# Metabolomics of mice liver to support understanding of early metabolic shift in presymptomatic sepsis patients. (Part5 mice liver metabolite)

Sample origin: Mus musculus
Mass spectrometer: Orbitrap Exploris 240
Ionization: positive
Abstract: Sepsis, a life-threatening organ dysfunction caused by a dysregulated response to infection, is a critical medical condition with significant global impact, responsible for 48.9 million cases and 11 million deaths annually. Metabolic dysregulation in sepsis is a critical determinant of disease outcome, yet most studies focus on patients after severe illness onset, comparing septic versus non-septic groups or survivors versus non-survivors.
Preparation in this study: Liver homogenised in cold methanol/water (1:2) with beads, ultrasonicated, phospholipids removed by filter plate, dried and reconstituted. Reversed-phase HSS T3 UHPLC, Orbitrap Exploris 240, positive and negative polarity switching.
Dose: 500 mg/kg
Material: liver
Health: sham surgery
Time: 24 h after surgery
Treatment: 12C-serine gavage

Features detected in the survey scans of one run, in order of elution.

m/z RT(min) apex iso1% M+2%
563.666 6.09 2.9e5 107 -
328.160 6.09 1.4e5 - -
609.848 6.11 3.1e5 69 -
157.083 6.11 2.5e5 - -
294.145 6.11 2.3e5 - -
406.901 6.11 1.3e5 - -
222.149 6.12 4.0e5 - -
135.102 6.12 3.7e5 - -
388.254 6.12 2.6e5 - -
117.091 6.12 2.4e5 - -
574.329 6.12 2.4e5 - -
95.086 6.12 1.4e5 - -
203.091 6.12 7.7e4 - -
152.128 6.12 7.6e4 - -
398.245 6.12 6.6e4 - -
225.121 6.13 7.1e5 11 -
426.756 6.13 6.1e5 - -
426.505 6.13 5.9e5 43 -
263.142 6.13 4.0e5 - -
568.337 6.13 4.0e5 94 -
113.096 6.13 3.2e5 - -
158.118 6.13 2.8e5 9 -
177.112 6.13 1.5e5 - -
427.257 6.13 1.4e5 - -
257.093 6.13 9.6e4 - -
241.095 6.13 8.6e4 - -
459.617 6.14 4.9e5 82 -
235.111 6.14 3.8e5 - -
688.923 6.14 3.5e5 84 -
203.139 6.14 2.4e5 - -
474.292 6.14 1.5e5 - -
525.272 6.14 7.5e4 - -
276.134 6.14 6.7e4 - -
314.181 6.15 4.1e5 - -
297.154 6.15 3.5e5 - -
227.079 6.15 1.6e5 - -
146.060 6.15 1.4e5 - -
445.636 6.15 1.2e5 62 -
229.155 6.16 6.3e5 10 -
295.165 6.16 3.1e5 - -
392.903 6.16 2.8e5 67 -
545.818 6.16 2.8e5 59 -
387.271 6.16 2.7e5 - -
282.170 6.16 2.1e5 - -
690.637 6.16 1.8e5 - -
179.128 6.16 1.6e5 - -
130.086 6.16 1.4e5 - -
368.229 6.16 1.1e5 - -
283.129 6.16 9.8e4 - -
690.388 6.16 9.5e4 131 -
552.912 6.16 6.8e4 - -
708.076 6.17 4.1e5 111 -
531.560 6.17 2.6e5 - -
531.309 6.17 1.9e5 93 -
247.165 6.17 1.5e5 - -
324.155 6.17 1.1e5 - -
302.219 6.17 1.0e5 - -
184.144 6.17 8.9e4 - -
209.138 6.18 3.8e5 - -
144.065 6.18 1.6e5 - -
177.076 6.18 9.2e4 - -
712.396 6.18 6.1e4 - -
382.227 6.20 2.1e5 39 -
166.086 6.20 1.5e5 - -
274.176 6.20 6.7e4 - -
171.115 6.21 1.1e5 - -
168.100 6.21 9.9e4 - -
594.846 6.21 7.7e4 - -
374.239 6.22 2.8e5 18 -
472.240 6.22 1.8e5 - -
357.212 6.22 1.7e5 - -
371.716 6.22 1.4e5 - -
305.159 6.22 8.9e4 - -
411.573 6.22 7.5e4 - -
316.176 6.22 7.0e4 - -
535.064 6.23 4.2e5 - -
534.813 6.23 3.7e5 75 -
712.748 6.23 2.6e5 118 -
432.280 6.23 2.0e5 - -
509.793 6.23 1.6e5 - -
616.855 6.23 1.4e5 - -
535.565 6.23 1.3e5 - -
73.065 6.23 1.1e5 - -
550.320 6.23 9.5e4 - -
289.116 6.23 8.7e4 - -
428.052 6.23 8.7e4 - -
428.253 6.23 7.7e4 - -
657.976 6.24 3.1e5 - -
658.376 6.24 1.9e5 - -
822.469 6.24 1.8e5 - -
657.775 6.24 1.7e5 - -
658.577 6.24 1.1e5 - -
821.966 6.24 9.7e4 - -
658.176 6.25 3.4e5 - -
261.127 6.25 2.9e5 - -
822.218 6.25 2.3e5 63 -
295.129 6.25 2.0e5 - -
277.118 6.25 2.0e5 - -
548.481 6.25 1.4e5 52 -
548.648 6.25 8.7e4 - -
